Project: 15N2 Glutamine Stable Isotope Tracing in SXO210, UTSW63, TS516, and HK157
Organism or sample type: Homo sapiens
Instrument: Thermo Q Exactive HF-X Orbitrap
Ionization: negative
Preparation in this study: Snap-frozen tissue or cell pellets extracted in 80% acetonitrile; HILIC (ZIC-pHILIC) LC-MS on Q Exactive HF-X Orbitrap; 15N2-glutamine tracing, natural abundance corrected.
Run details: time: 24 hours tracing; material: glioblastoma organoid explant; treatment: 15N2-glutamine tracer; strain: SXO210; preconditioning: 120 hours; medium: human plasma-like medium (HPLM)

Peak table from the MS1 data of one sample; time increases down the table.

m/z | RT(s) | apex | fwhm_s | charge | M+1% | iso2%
121.031 | 330 | 3.8e5 | 12 | - | - | -
178.934 | 330 | 4.3e4 | 53 | - | - | -
163.072 | 331 | 6.0e4 | 12 | - | - | -
166.062 | 331 | 4.9e4 | 13 | - | - | -
369.995 | 331 | 4.8e4 | 52 | - | - | -
158.970 | 332 | 1.3e5 | 81 | - | - | -
140.986 | 332 | 7.0e4 | 14 | - | - | -
176.826 | 332 | 4.8e4 | 24 | - | - | -
223.093 | 332 | 4.0e4 | 10 | - | - | -
172.830 | 333 | 2.9e5 | 33 | - | - | -
187.061 | 334 | 1.2e5 | 12 | - | - | -
225.207 | 334 | 7.8e4 | 6 | - | - | -
141.049 | 334 | 6.1e4 | 23 | - | - | -
352.945 | 334 | 4.2e4 | 29 | - | - | -
286.916 | 336 | 1.4e5 | 38 | - | - | -
287.150 | 336 | 8.1e4 | 12 | - | - | -
179.014 | 336 | 6.5e4 | 30 | - | - | -
479.301 | 336 | 5.9e4 | 14 | - | - | -
165.023 | 336 | 4.9e4 | 13 | - | - | -
222.885 | 336 | 4.5e4 | 40 | - | - | -
147.045 | 337 | 4.2e4 | 9 | - | - | -
196.065 | 338 | 1.4e5 | 5 | - | - | -
165.041 | 338 | 9.6e4 | 14 | - | - | -
260.879 | 338 | 5.7e4 | 54 | - | - | -
92.928 | 338 | 4.3e4 | 13 | - | - | -
246.074 | 339 | 1.1e5 | 10 | - | - | -
384.893 | 339 | 7.8e4 | 28 | - | - | -
342.883 | 339 | 5.7e4 | 22 | - | - | -
170.833 | 340 | 6.5e5 | 19 | - | - | -
168.836 | 340 | 4.4e5 | 30 | - | - | -
137.996 | 340 | 1.2e5 | 63 | - | - | -
172.832 | 340 | 1.1e5 | 27 | - | - | -
149.944 | 340 | 1.1e5 | 167 | - | - | -
174.827 | 340 | 6.1e4 | 28 | - | - | -
124.003 | 340 | 4.4e4 | 6 | - | - | -
116.972 | 341 | 1.9e5 | 55 | - | - | -
204.970 | 343 | 1.9e5 | 41 | - | - | -
256.155 | 343 | 9.1e4 | 13 | - | - | -
559.276 | 343 | 5.6e4 | 10 | - | - | -
326.909 | 343 | 4.9e4 | 41 | - | - | -
126.905 | 344 | 1.6e5 | 14 | - | - | -
302.890 | 344 | 1.5e5 | 33 | - | - | -
162.020 | 344 | 5.6e4 | 15 | - | - | -
318.864 | 344 | 4.7e4 | 24 | - | - | -
220.944 | 345 | 2.8e5 | 42 | - | - | -
181.009 | 345 | 2.7e5 | 34 | - | - | -
129.019 | 345 | 1.7e5 | 12 | - | - | -
225.209 | 345 | 8.5e4 | 10 | - | - | -
118.969 | 345 | 6.2e4 | 31 | - | - | -
176.056 | 345 | 5.7e4 | 8 | - | - | -
212.090 | 346 | 8.4e4 | 8 | - | - | -
368.919 | 346 | 7.9e4 | 23 | - | - | -
101.042 | 346 | 5.6e4 | 46 | - | - | -
83.025 | 347 | 7.6e5 | 5 | - | - | -
91.030 | 347 | 1.8e5 | 7 | - | - | -
302.947 | 347 | 1.5e5 | 23 | - | - | -
132.057 | 347 | 1.4e5 | 9 | - | - | -
99.020 | 347 | 1.3e5 | 29 | - | - | -
124.051 | 347 | 1.1e5 | 12 | - | - | -
145.052 | 347 | 8.1e4 | 9 | - | - | -
134.036 | 347 | 7.8e4 | 13 | - | - | -
82.030 | 347 | 6.8e4 | 5 | - | - | -
107.036 | 347 | 6.8e4 | 10 | - | - | -
267.073 | 347 | 6.6e4 | 12 | - | - | -
118.041 | 347 | 6.6e4 | 8 | - | - | -
92.025 | 347 | 6.0e4 | 8 | - | - | -
270.942 | 347 | 5.9e4 | 46 | - | - | -
125.035 | 347 | 5.8e4 | 10 | - | - | -
384.951 | 347 | 4.8e4 | 22 | - | - | -
136.052 | 347 | 4.8e4 | 7 | - | - | -
232.979 | 348 | 1.1e5 | 17 | - | - | -
196.983 | 348 | 8.9e4 | 38 | - | - | -
219.087 | 348 | 8.1e4 | 8 | - | - | -
263.012 | 348 | 4.7e4 | 14 | - | - | -
400.924 | 348 | 4.6e4 | 19 | - | - | -
246.981 | 350 | 1.9e5 | 23 | - | - | -
215.065 | 350 | 5.4e4 | 7 | - | - | -
87.047 | 351 | 5.2e4 | 8 | - | - | -
136.863 | 351 | 4.8e4 | 50 | - | - | -
375.166 | 351 | 4.0e4 | 8 | - | - | -
119.011 | 353 | 1.2e5 | 10 | - | - | -
239.893 | 353 | 4.5e4 | 22 | - | - | -
229.144 | 354 | 9.2e4 | 9 | - | - | -
251.032 | 354 | 7.9e4 | 17 | - | - | -
305.922 | 354 | 6.7e4 | 20 | - | - | -
281.903 | 354 | 5.6e4 | 18 | - | - | -
331.959 | 354 | 5.0e4 | 20 | - | - | -
147.946 | 355 | 2.3e5 | 172 | - | - | -
265.929 | 355 | 1.2e5 | 18 | - | - | -
147.963 | 355 | 1.2e5 | 6 | - | - | -
273.076 | 355 | 1.1e5 | 14 | - | - | -
103.957 | 355 | 6.8e4 | 51 | - | - | -
223.919 | 355 | 6.5e4 | 20 | - | - | -
432.910 | 355 | 4.6e4 | 9 | - | - | -
243.899 | 356 | 2.5e5 | 6 | - | - | -
201.848 | 356 | 2.1e5 | 9 | - | - | -
140.985 | 356 | 1.6e5 | 18 | - | - | -
146.961 | 356 | 1.1e5 | 9 | - | - | -
245.894 | 356 | 8.9e4 | 6 | - | - | -
186.958 | 356 | 5.5e4 | 12 | - | - | -
146.951 | 356 | 4.4e4 | 12 | - | - | -
448.884 | 356 | 4.1e4 | 9 | - | - | -
222.874 | 358 | 5.4e5 | 7 | - | - | -
224.871 | 358 | 4.6e5 | 7 | 1 | 11 | 36
209.949 | 358 | 2.4e5 | 6 | - | - | -
146.962 | 358 | 1.6e5 | 12 | - | - | -
159.965 | 358 | 8.6e4 | 23 | - | - | -
268.904 | 358 | 8.6e4 | 12 | - | - | -
228.867 | 358 | 7.1e4 | 6 | - | - | -
130.992 | 358 | 6.5e4 | 16 | - | - | -
284.878 | 358 | 5.8e4 | 10 | - | - | -
249.893 | 358 | 5.8e4 | 5 | - | - | -
369.855 | 358 | 4.6e4 | 10 | - | - | -
225.926 | 359 | 9.8e4 | 6 | - | - | -
249.955 | 359 | 8.7e4 | 17 | - | - | -
231.943 | 359 | 7.7e4 | 7 | - | - | -
123.989 | 359 | 7.7e4 | 14 | - | - | -
183.984 | 359 | 6.4e4 | 16 | - | - | -
177.967 | 359 | 5.3e4 | 16 | - | - | -
366.881 | 359 | 5.0e4 | 14 | - | - | -
252.930 | 359 | 4.7e4 | 8 | - | - | -
334.933 | 359 | 4.4e4 | 13 | - | - | -
222.952 | 360 | 1.0e5 | 9 | - | - | -
350.907 | 360 | 7.6e4 | 12 | - | - | -
119.032 | 360 | 7.0e4 | 28 | - | - | -
164.938 | 360 | 6.2e4 | 17 | - | - | -
363.906 | 360 | 5.8e4 | 18 | - | - | -
157.027 | 360 | 4.4e4 | 58 | - | - | -
306.076 | 361 | 3.0e5 | 9 | - | - | -
124.984 | 361 | 2.4e5 | 16 | - | - | -
184.032 | 361 | 2.0e5 | 13 | - | - | -
219.977 | 361 | 1.0e5 | 14 | - | - | -
213.012 | 361 | 8.8e4 | 15 | 2 | 31 | -
124.004 | 361 | 8.1e4 | 28 | - | - | -
199.958 | 361 | 4.3e4 | 15 | - | - | -
129.039 | 361 | 4.1e4 | 24 | - | - | -
115.040 | 362 | 6.3e5 | 115 | - | - | -
146.961 | 362 | 1.2e5 | 14 | - | - | -
120.038 | 363 | 4.6e5 | 153 | - | - | -
83.025 | 363 | 4.5e5 | 5 | - | - | -
109.041 | 363 | 2.4e5 | 5 | - | - | -
119.011 | 363 | 1.6e5 | 19 | - | - | -
119.031 | 363 | 8.1e4 | 17 | - | - | -
347.932 | 363 | 7.9e4 | 20 | - | - | -
321.896 | 363 | 7.3e4 | 18 | - | - | -
110.036 | 363 | 7.1e4 | 6 | - | - | -
97.041 | 363 | 6.3e4 | 24 | - | - | -
289.948 | 363 | 5.3e4 | 10 | - | - | -
156.954 | 363 | 4.5e4 | 88 | - | - | -
101.025 | 365 | 3.8e5 | 5 | - | - | -
125.899 | 365 | 2.0e5 | 86 | - | - | -
94.995 | 366 | 1.3e5 | 96 | - | - | -
143.991 | 367 | 5.4e5 | 32 | - | - | -
103.040 | 367 | 2.0e5 | 14 | - | - | -
101.981 | 368 | 2.9e5 | 20 | - | - | -
119.947 | 368 | 1.6e5 | 21 | - | - | -
232.975 | 368 | 8.7e4 | 13 | - | - | -
121.944 | 368 | 5.6e4 | 24 | - | - | -
125.900 | 369 | 2.5e5 | 197 | - | - | -
141.013 | 370 | 9.4e4 | 33 | - | - | -
136.863 | 370 | 6.9e4 | 6 | - | - | -
212.835 | 370 | 4.3e4 | 9 | - | - | -
286.916 | 372 | 1.1e5 | 16 | - | - | -
196.065 | 372 | 1.1e5 | 17 | - | - | -
204.913 | 372 | 1.0e5 | 38 | - | - | -
342.883 | 372 | 5.2e4 | 14 | - | - | -
173.957 | 372 | 4.5e4 | 9 | - | - | -
132.946 | 372 | 4.1e4 | 53 | - | - | -
220.944 | 373 | 2.7e5 | 81 | - | - | -
204.970 | 373 | 1.5e5 | 58 | - | - | -
302.890 | 373 | 1.1e5 | 42 | - | - | -
121.039 | 373 | 1.0e5 | 60 | - | - | -
145.971 | 373 | 6.4e4 | 23 | - | - | -
270.942 | 373 | 5.3e4 | 14 | - | - | -
165.058 | 373 | 4.0e4 | 22 | - | - | -
318.864 | 374 | 6.6e4 | 17 | - | - | -
136.863 | 374 | 5.8e4 | 14 | - | - | -
203.082 | 375 | 3.3e5 | 9 | - | - | -
134.865 | 375 | 1.5e5 | 27 | - | - | -
220.887 | 375 | 1.3e5 | 54 | - | - | -
384.893 | 375 | 8.2e4 | 56 | - | - | -
187.046 | 376 | 8.2e4 | 9 | - | - | -
156.998 | 376 | 7.6e4 | 14 | - | - | -
243.967 | 376 | 7.5e4 | 59 | - | - | -
334.895 | 376 | 5.0e4 | 40 | - | - | -
231.978 | 376 | 4.5e4 | 49 | - | - | -
199.072 | 376 | 4.5e4 | 8 | - | - | -
105.020 | 377 | 2.6e5 | 8 | - | - | -
302.947 | 377 | 1.9e5 | 83 | - | - | -
119.059 | 377 | 1.4e5 | 19 | - | - | -
225.209 | 377 | 1.1e5 | 9 | - | - | -
163.003 | 377 | 9.1e4 | 129 | - | - | -
286.973 | 377 | 8.7e4 | 81 | - | - | -
114.024 | 377 | 5.8e4 | 10 | - | - | -
148.044 | 377 | 5.3e4 | 10 | - | - | -
450.922 | 377 | 5.3e4 | 42 | - | - | -
123.904 | 377 | 5.0e4 | 93 | - | - | -
288.986 | 377 | 4.6e4 | 10 | - | - | -
106.041 | 379 | 3.6e5 | 5 | - | - | -
171.027 | 379 | 2.2e5 | 9 | - | - | -
83.025 | 379 | 1.4e5 | 6 | - | - | -
90.971 | 379 | 7.0e4 | 58 | - | - | -
124.004 | 379 | 6.5e4 | 10 | - | - | -
123.020 | 379 | 5.2e4 | 142 | - | - | -
400.867 | 379 | 4.6e4 | 54 | - | - | -
270.975 | 379 | 4.4e4 | 8 | - | - | -
192.998 | 379 | 4.3e4 | 12 | - | - | -
195.855 | 379 | 4.0e4 | 12 | - | - | -
115.021 | 380 | 2.1e5 | 9 | - | - | -
352.105 | 380 | 8.6e4 | 86 | - | - | -
174.002 | 380 | 6.8e4 | 8 | - | - | -
119.031 | 380 | 6.6e4 | 16 | - | - | -
240.964 | 380 | 5.3e4 | 22 | - | - | -
236.861 | 380 | 4.9e4 | 26 | - | - | -
256.938 | 380 | 4.4e4 | 26 | - | - | -
327.062 | 381 | 5.7e4 | 8 | - | - | -
466.953 | 381 | 5.2e4 | 35 | - | - | -
247.013 | 381 | 4.4e4 | 9 | - | - | -
222.942 | 381 | 4.0e4 | 7 | - | - | -
158.989 | 382 | 2.9e5 | 89 | - | - | -
94.972 | 382 | 4.9e4 | 62 | - | - | -
221.082 | 382 | 4.2e4 | 13 | - | - | -
242.966 | 383 | 4.9e5 | 70 | - | - | -
225.210 | 383 | 1.1e5 | 20 | - | - | -
133.051 | 383 | 6.9e4 | 9 | - | - | -
466.896 | 383 | 6.4e4 | 30 | - | - | -
97.029 | 383 | 4.2e4 | 33 | - | - | -
318.921 | 384 | 1.3e5 | 77 | - | - | -
164.979 | 384 | 5.9e4 | 50 | - | - | -
322.972 | 384 | 4.4e4 | 58 | - | - | -
248.057 | 386 | 1.1e5 | 58 | - | - | -
143.021 | 386 | 1.1e5 | 80 | - | - | -
119.026 | 386 | 4.3e4 | 10 | - | - | -
246.057 | 386 | 4.1e4 | 38 | - | - | -
312.172 | 386 | 4.0e4 | 27 | - | - | -
246.981 | 387 | 3.0e5 | 85 | - | - | -
156.955 | 387 | 5.0e4 | 57 | - | - | -
518.921 | 388 | 4.6e4 | 26 | - | - | -
141.048 | 389 | 1.5e5 | 37 | - | - | -
151.026 | 389 | 9.3e4 | 9 | - | - | -
482.927 | 389 | 5.1e4 | 42 | - | - | -
191.104 | 389 | 4.7e4 | 9 | - | - | -
344.958 | 390 | 1.9e5 | 81 | - | - | -
400.924 | 390 | 7.6e4 | 69 | - | - | -
241.973 | 390 | 6.6e4 | 59 | - | - | -
215.129 | 391 | 2.0e5 | 9 | - | - | -
229.134 | 391 | 8.5e4 | 10 | - | - | -
159.030 | 391 | 4.0e4 | 29 | - | - | -
307.112 | 393 | 3.8e5 | 9 | 1 | 18 | -
152.002 | 393 | 2.3e5 | 10 | - | - | -
548.899 | 393 | 4.1e4 | 29 | - | - | -
420.944 | 393 | 4.0e4 | 70 | - | - | -
202.026 | 394 | 1.0e5 | 56 | - | - | -
384.950 | 394 | 9.0e4 | 72 | - | - | -
338.998 | 394 | 7.7e4 | 59 | - | - | -
436.975 | 394 | 6.9e4 | 58 | - | - | -
162.019 | 394 | 5.2e4 | 20 | - | - | -
416.898 | 394 | 4.6e4 | 58 | - | - | -
482.870 | 394 | 4.6e4 | 51 | - | - | -
157.027 | 394 | 4.3e4 | 56 | - | - | -
278.929 | 395 | 1.3e5 | 78 | - | - | -
368.976 | 395 | 5.6e4 | 17 | - | - | -
421.002 | 395 | 5.0e4 | 57 | - | - | -
262.955 | 396 | 3.4e5 | 80 | - | - | -
244.965 | 396 | 3.1e5 | 69 | - | - | -
192.958 | 396 | 5.1e4 | 61 | - | - | -
151.061 | 397 | 5.9e5 | 9 | 1 | 7 | -
396.983 | 397 | 1.0e5 | 42 | - | - | -
354.972 | 397 | 6.8e4 | 49 | - | - | -
114.056 | 398 | 4.3e5 | 9 | - | - | -
141.013 | 398 | 1.0e5 | 16 | - | - | -
224.165 | 398 | 8.8e4 | 63 | - | - | -
196.059 | 398 | 8.3e4 | 9 | - | - | -
165.058 | 398 | 5.8e4 | 35 | - | - | -
141.055 | 398 | 4.0e4 | 79 | - | - | -
116.072 | 400 | 7.1e5 | 12 | 1 | 7 | -
116.035 | 400 | 6.3e5 | 9 | - | - | -
218.006 | 400 | 2.5e5 | 58 | 1 | 21 | -
141.020 | 400 | 1.0e5 | 14 | - | - | -
160.977 | 400 | 9.5e4 | 28 | - | - | -
198.075 | 400 | 8.3e4 | 8 | - | - | -
129.019 | 401 | 3.8e5 | 28 | 1 | 6 | -
202.987 | 402 | 4.1e5 | 43 | - | - | -
502.947 | 402 | 7.3e4 | 44 | - | - | -
226.954 | 402 | 6.5e4 | 44 | - | - | -
124.004 | 402 | 5.9e4 | 9 | - | - | -
442.992 | 402 | 4.2e4 | 64 | - | - | -
262.976 | 402 | 4.1e4 | 81 | - | - | -
220.996 | 403 | 9.2e4 | 42 | - | - | -
347.135 | 403 | 5.2e4 | 8 | - | - | -
228.951 | 403 | 4.8e4 | 34 | - | - | -
136.863 | 403 | 4.2e4 | 12 | - | - | -
115.004 | 404 | 5.0e5 | 19 | - | - | -
140.986 | 404 | 3.6e5 | 29 | - | - | -
165.021 | 404 | 1.5e5 | 13 | - | - | -
187.010 | 404 | 1.0e5 | 36 | - | - | -
256.086 | 404 | 1.0e5 | 43 | - | - | -
225.211 | 404 | 9.4e4 | 12 | - | - | -
131.010 | 404 | 5.6e4 | 8 | - | - | -
174.829 | 404 | 4.8e4 | 28 | - | - | -
141.030 | 404 | 4.7e4 | 10 | - | - | -
105.019 | 405 | 6.9e5 | 41 | - | - | -
142.975 | 405 | 5.2e5 | 50 | - | - | -
91.004 | 405 | 1.7e5 | 10 | - | - | -
89.025 | 405 | 1.3e5 | 9 | - | - | -
162.077 | 405 | 6.0e4 | 13 | - | - | -
184.028 | 405 | 4.3e4 | 9 | - | - | -
248.939 | 405 | 4.1e4 | 47 | - | - | -
508.964 | 405 | 4.0e4 | 44 | - | - | -
106.041 | 407 | 4.2e5 | 3 | - | - | -
210.038 | 407 | 3.8e5 | 8 | 1 | 10 | -
185.994 | 407 | 4.3e4 | 6 | - | - | -
150.017 | 408 | 1.3e5 | 8 | - | - | -
213.013 | 408 | 7.5e4 | 9 | - | - | -
259.073 | 408 | 6.1e4 | 13 | - | - | -
226.012 | 408 | 4.1e4 | 7 | - | - | -
319.094 | 409 | 7.1e4 | 9 | - | - | -
232.020 | 410 | 4.4e4 | 8 | - | - | -
238.994 | 411 | 1.3e5 | 77 | - | - | -
345.015 | 411 | 8.8e4 | 30 | - | - | -
442.935 | 411 | 7.7e4 | 23 | - | - | -
584.950 | 411 | 4.9e4 | 24 | - | - | -
381.009 | 412 | 1.9e5 | 51 | - | - | -
256.995 | 412 | 1.3e5 | 58 | - | - | -
263.012 | 412 | 1.0e5 | 59 | - | - | -
165.015 | 412 | 5.9e4 | 12 | - | - | -
272.969 | 412 | 5.7e4 | 33 | - | - | -
314.980 | 412 | 5.6e4 | 52 | - | - | -
223.020 | 414 | 3.1e5 | 78 | - | - | -
299.006 | 414 | 2.9e5 | 45 | 1 | 16 | -
132.982 | 414 | 2.5e5 | 77 | - | - | -
360.989 | 414 | 9.1e4 | 59 | - | - | -
276.936 | 414 | 4.9e4 | 65 | - | - | -
87.020 | 414 | 4.8e4 | 57 | - | - | -
234.976 | 415 | 1.3e5 | 79 | - | - | -
426.961 | 415 | 9.3e4 | 35 | - | - | -
374.992 | 415 | 8.9e4 | 14 | - | - | -
283.028 | 415 | 7.2e4 | 19 | - | - | -
463.012 | 415 | 6.5e4 | 22 | - | - | -
136.863 | 415 | 5.8e4 | 32 | - | - | -
284.990 | 415 | 5.7e4 | 12 | - | - | -
124.004 | 415 | 5.6e4 | 17 | - | - | -
365.031 | 415 | 4.8e4 | 30 | - | - | -
452.949 | 415 | 4.1e4 | 30 | - | - | -
216.943 | 415 | 4.1e4 | 40 | - | - | -
124.991 | 416 | 1.2e5 | 12 | - | - | -
305.023 | 416 | 7.7e4 | 58 | - | - | -
478.986 | 416 | 6.8e4 | 36 | - | - | -
600.924 | 416 | 4.3e4 | 19 | - | - | -
215.023 | 417 | 8.9e4 | 12 | - | - | -
278.986 | 417 | 7.8e4 | 65 | - | - | -
165.021 | 417 | 7.8e4 | 8 | - | - | -
89.941 | 417 | 5.1e4 | 9 | - | - | -
376.963 | 417 | 4.0e4 | 10 | - | - | -
127.003 | 418 | 1.3e5 | 51 | - | - | -
146.046 | 418 | 9.9e4 | 14 | - | - | -
376.906 | 418 | 4.7e4 | 17 | - | - | -
360.932 | 420 | 1.3e5 | 64 | - | - | -
128.010 | 420 | 8.3e4 | 10 | - | - | -
140.986 | 422 | 2.8e5 | 5 | - | - | -
180.066 | 422 | 2.7e5 | 10 | - | - | -
93.046 | 422 | 1.7e5 | 8 | - | - | -
119.011 | 422 | 1.4e5 | 17 | - | - | -
232.975 | 422 | 1.0e5 | 6 | - | - | -
498.901 | 422 | 4.0e4 | 49 | - | - | -
236.918 | 423 | 1.7e5 | 73 | - | - | -
201.113 | 423 | 1.6e5 | 8 | - | - | -
328.984 | 423 | 1.3e5 | 74 | - | - | -
157.062 | 423 | 1.2e5 | 13 | - | - | -
410.987 | 423 | 6.7e4 | 58 | - | - | -
157.036 | 423 | 6.5e4 | 9 | - | - | -
91.030 | 423 | 5.5e4 | 9 | - | - | -
184.022 | 423 | 4.3e4 | 7 | - | - | -
102.020 | 424 | 6.0e5 | 9 | - | - | -
141.048 | 425 | 1.4e5 | 22 | - | - | -
215.067 | 425 | 7.2e4 | 9 | - | - | -
165.014 | 425 | 5.7e4 | 21 | - | - | -
99.045 | 426 | 4.3e4 | 55 | - | - | -
121.054 | 426 | 4.2e4 | 27 | - | - | -
119.059 | 427 | 1.4e5 | 27 | - | - | -
165.022 | 429 | 1.1e5 | 15 | - | - | -
75.009 | 430 | 7.0e5 | 28 | - | - | -
136.007 | 431 | 2.1e5 | 10 | - | - | -
173.057 | 431 | 5.2e4 | 13 | - | - | -
224.040 | 431 | 5.1e4 | 10 | - | - | -
228.018 | 432 | 3.6e5 | 12 | - | - | -
116.035 | 432 | 3.1e5 | 13 | - | - | -
173.082 | 432 | 7.8e4 | 19 | - | - | -
280.957 | 432 | 4.3e4 | 28 | - | - | -
180.088 | 433 | 3.1e5 | 14 | 1 | 10 | -
165.015 | 434 | 1.5e5 | 7 | - | - | -
235.953 | 436 | 2.9e5 | 15 | - | - | -
181.072 | 436 | 1.5e5 | 14 | - | - | -
195.855 | 436 | 8.6e4 | 19 | - | - | -
267.010 | 436 | 7.4e4 | 9 | - | - | -
156.066 | 436 | 4.2e4 | 10 | - | - | -
122.022 | 437 | 2.0e5 | 102 | - | - | -
197.852 | 437 | 1.1e5 | 17 | - | - | -
195.044 | 437 | 6.7e4 | 15 | - | - | -
187.061 | 437 | 6.1e4 | 13 | - | - | -
